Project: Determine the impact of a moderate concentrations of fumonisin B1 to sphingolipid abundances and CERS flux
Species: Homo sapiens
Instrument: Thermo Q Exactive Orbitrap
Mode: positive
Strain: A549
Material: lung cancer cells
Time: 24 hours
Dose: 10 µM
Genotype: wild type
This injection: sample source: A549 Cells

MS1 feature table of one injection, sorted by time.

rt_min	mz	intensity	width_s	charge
7.25	385.293	2.0e5	5	1
7.27	311.180	1.4e6	7	1
7.28	570.356	2.8e5	5	1
7.28	504.309	2.2e5	6	1
7.31	360.362	3.0e5	8	1
7.31	416.337	2.0e5	7	1
7.31	466.356	1.4e5	9	2
7.31	720.482	1.6e5	6	-
7.32	332.201	1.5e6	5	1
7.32	353.130	9.6e5	5	1
7.32	526.432	5.7e5	6	1
7.32	524.335	3.3e5	5	1
7.32	646.368	2.9e5	4	1
7.32	651.324	2.8e5	4	1
7.33	518.322	1.4e6	5	1
7.33	346.274	2.6e5	5	1
7.33	289.274	2.4e5	21	1
7.33	360.232	2.1e5	6	-
7.33	601.335	1.7e5	5	1
7.35	529.324	2.8e5	5	1
7.35	306.300	1.6e5	21	-
7.36	319.284	1.3e6	5	1
7.36	341.266	4.3e5	4	1
7.36	528.309	2.8e5	6	1
7.36	546.356	2.6e5	6	1
7.36	394.353	2.4e5	8	1
7.36	384.278	2.1e5	15	1
7.36	526.314	1.9e5	5	1
7.36	327.326	1.7e5	5	1
7.36	383.316	1.5e5	8	-
7.36	400.342	1.4e5	8	1
7.37	365.341	3.0e5	6	1
7.37	346.180	2.0e5	6	1
7.38	383.352	5.9e5	6	1
7.38	400.379	2.4e5	5	1
7.38	544.338	2.1e5	6	1
7.38	405.334	3.2e5	6	1
7.39	242.284	1.5e5	7	1
7.39	397.368	1.5e5	6	1
7.40	482.406	5.0e5	6	1
7.40	454.293	4.9e5	5	1
7.40	456.300	1.7e5	5	1
7.41	336.326	7.3e5	5	1
7.41	321.206	1.4e5	5	1
7.42	376.319	1.8e5	6	1
7.45	480.309	1.4e6	6	1
7.45	292.285	1.2e6	5	1
7.45	297.240	5.5e5	5	1
7.45	504.309	4.3e5	6	1
7.45	350.327	2.1e5	42	-
7.48	289.253	1.8e5	5	1
7.49	492.324	1.4e6	5	1
7.49	475.298	6.7e5	5	1
7.49	438.379	3.2e5	7	-
7.50	283.263	2.9e5	17	-
7.50	497.280	1.6e5	5	1
7.51	329.190	2.0e5	5	1
7.52	352.321	5.0e5	6	1
7.53	299.258	2.3e5	20	-
7.54	544.338	5.8e5	5	1
7.54	550.351	5.1e5	5	1
7.54	253.214	2.8e5	5	1
7.55	515.388	5.1e5	5	1
7.55	638.440	2.3e5	5	1
7.57	379.238	9.3e5	5	1
7.57	250.086	2.8e5	5	1
7.58	255.232	4.3e5	6	1
7.58	716.553	2.2e5	5	1
7.58	303.232	1.9e5	7	1
7.59	453.394	2.0e5	9	1
7.60	694.466	2.4e5	5	1
7.61	502.291	2.5e5	6	1
7.61	269.190	1.8e5	7	1
7.61	530.325	1.7e5	5	1
7.62	480.309	1.5e6	6	1
7.62	504.309	2.8e5	5	1
7.62	508.304	1.7e5	5	1
7.63	403.306	2.1e5	5	1
7.64	425.288	5.3e5	4	1
7.64	650.440	4.1e5	10	1
7.64	473.340	3.5e5	5	1
7.64	452.374	1.9e5	5	1
7.65	672.526	3.6e5	5	1
7.65	435.347	2.0e5	6	1
7.65	417.337	1.6e5	6	1
7.65	457.329	1.4e5	8	1
7.69	269.248	5.3e5	5	1
7.69	456.405	3.3e5	7	1
7.69	325.159	2.1e5	5	1
7.69	439.378	1.6e5	8	1
7.70	485.290	5.7e5	5	1
7.70	738.573	2.3e5	19	1
7.70	602.372	2.3e5	5	1
7.70	523.246	1.3e5	6	1
7.71	628.500	4.5e5	5	1
7.71	620.382	3.9e5	5	1
7.72	507.272	5.2e5	4	1
7.72	378.207	4.2e5	5	1
7.72	642.364	2.2e5	5	1
7.72	545.362	9.9e5	5	1
7.72	567.344	2.5e5	5	1
7.73	482.361	4.0e5	5	1
7.73	480.345	1.6e5	8	1
7.74	557.452	2.7e5	5	1
7.74	504.343	2.6e5	4	1
7.74	514.382	2.6e5	5	-
7.74	532.339	2.1e5	4	1
7.74	553.343	1.8e5	5	-
7.74	536.363	1.6e5	4	-
7.75	301.212	1.2e6	6	1
7.75	510.356	3.7e5	5	1
7.75	693.456	1.9e5	4	-
7.75	688.500	1.3e5	5	1
7.77	477.392	2.5e5	5	1
7.77	530.325	1.8e5	5	1
7.78	330.337	1.4e5	6	1
7.79	584.474	5.9e5	5	1
7.80	694.547	2.0e5	21	1
7.81	333.300	1.4e5	47	1
7.82	472.334	1.4e5	5	-
7.83	532.367	1.0e6	5	1
7.83	495.322	6.0e5	6	1
7.83	438.298	4.8e5	5	1
7.83	554.348	2.8e5	5	1
7.83	517.304	1.6e5	6	1
7.84	346.217	3.2e5	5	1
7.84	514.356	2.5e5	5	1
7.86	271.206	9.9e5	9	1
7.87	351.326	2.2e5	7	1
7.88	540.448	6.1e5	6	1
7.88	255.232	4.1e5	5	1
7.88	272.259	3.7e5	5	1
7.92	554.177	4.8e5	5	1
7.93	335.222	2.7e5	7	1
7.93	305.248	2.0e5	7	1
7.93	300.290	1.5e5	6	1
7.94	358.278	3.5e5	5	1
7.94	285.243	2.0e5	5	1
7.94	508.377	1.3e5	5	1
7.95	496.422	4.7e5	8	1
7.97	353.342	1.1e6	6	1
7.97	370.368	5.7e5	5	1
8.00	313.274	3.7e5	16	-
8.00	330.301	1.4e5	8	-
8.01	524.373	1.5e6	7	1
8.01	428.374	1.7e5	8	1
8.02	637.308	1.3e6	3	1
8.02	654.334	4.7e5	4	1
8.02	730.570	4.1e5	4	1
8.02	546.355	3.7e5	4	1
8.02	430.390	3.1e5	10	1
8.02	676.457	2.1e5	11	-
8.02	479.396	1.9e5	5	-
8.02	464.315	1.9e5	5	1
8.02	533.420	1.3e5	6	-
8.04	678.473	2.5e5	7	1
8.04	501.378	2.4e5	5	1
8.05	452.396	6.7e5	6	1
8.05	650.523	4.0e5	6	1
8.06	435.369	2.4e5	7	1
8.07	686.544	5.6e5	5	1
8.07	684.398	2.3e5	15	-
8.07	622.410	1.6e5	7	1
8.09	421.369	1.9e5	8	1
8.09	650.441	1.3e5	9	-
8.10	457.351	2.9e5	8	1
8.13	427.390	1.8e5	6	-
8.13	550.388	1.6e5	6	1
8.13	532.341	1.5e5	6	-
8.14	606.496	3.3e5	9	1
8.14	449.372	1.3e5	6	-
8.15	642.516	6.8e5	5	1
8.15	704.488	2.0e5	10	1
8.15	486.321	1.9e5	5	1
8.16	408.369	6.4e5	5	1
8.17	354.337	3.3e5	5	1
8.17	405.373	3.2e5	8	1
8.17	440.411	2.9e5	7	1
8.17	391.342	2.9e5	7	1
8.17	336.326	2.3e5	6	1
8.17	920.690	1.6e5	6	1
8.17	631.332	1.4e5	6	1
8.17	424.387	1.4e5	8	-
8.18	562.328	6.4e5	5	1
8.18	487.280	5.8e5	5	1
8.18	376.319	3.7e5	5	1
8.18	506.362	2.6e5	5	1
8.18	457.329	1.9e5	5	1
8.19	604.313	3.8e5	6	1
8.21	490.460	1.6e5	6	1
8.21	572.402	1.4e5	45	-
8.21	598.490	8.8e5	4	1
8.21	423.384	5.3e5	8	-
8.21	876.664	2.2e5	5	1
8.21	445.366	2.1e5	10	1
8.21	573.253	1.4e5	10	-
8.21	616.464	1.4e5	53	-
8.25	482.325	1.1e6	5	1
8.25	680.451	9.7e5	5	1
8.25	484.332	6.3e5	5	1
